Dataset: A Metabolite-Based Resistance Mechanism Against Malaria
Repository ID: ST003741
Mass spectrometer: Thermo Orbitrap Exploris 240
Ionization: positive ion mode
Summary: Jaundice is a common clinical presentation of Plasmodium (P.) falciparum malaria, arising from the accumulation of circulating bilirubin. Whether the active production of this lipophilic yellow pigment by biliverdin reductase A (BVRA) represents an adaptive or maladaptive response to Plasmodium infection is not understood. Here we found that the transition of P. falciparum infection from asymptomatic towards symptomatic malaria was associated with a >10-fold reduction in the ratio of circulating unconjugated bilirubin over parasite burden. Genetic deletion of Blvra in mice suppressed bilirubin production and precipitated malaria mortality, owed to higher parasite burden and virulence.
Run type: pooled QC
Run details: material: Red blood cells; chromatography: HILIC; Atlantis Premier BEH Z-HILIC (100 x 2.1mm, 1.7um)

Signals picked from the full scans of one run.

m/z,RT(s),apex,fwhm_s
799.422,944,1.9e5,13
893.117,944,1.1e5,22
68.240,944,9.2e4,4
842.832,944,8.5e4,17
757.351,944,8.3e4,11
757.201,944,8.2e4,13
840.999,944,5.9e4,24
894.469,944,4.6e4,6
118.086,945,4.1e5,219
843.668,945,2.0e5,21
799.159,945,1.8e5,11
757.151,945,1.7e5,8
893.354,945,1.7e5,9
841.055,945,1.5e5,10
799.106,945,1.4e5,7
759.402,945,1.3e5,26
841.611,945,1.2e5,19
759.251,945,1.2e5,12
846.165,945,1.1e5,9
891.118,945,1.1e5,8
798.475,945,8.1e4,12
842.277,945,7.2e4,9
798.945,945,5.1e4,8
842.221,945,4.9e4,9
114.066,946,2.1e5,323
714.641,946,1.9e5,8
714.725,946,1.6e5,9
893.058,946,1.5e5,8
779.974,946,1.4e5,12
175.119,946,1.1e5,9
651.114,946,1.1e5,11
843.945,946,1.1e5,12
863.060,946,1.0e5,10
896.524,946,1.0e5,11
798.421,946,9.9e4,8
122.081,946,8.6e4,9
856.967,946,7.3e4,15
862.860,946,6.5e4,15
893.646,946,6.2e4,9
891.176,946,4.5e4,20
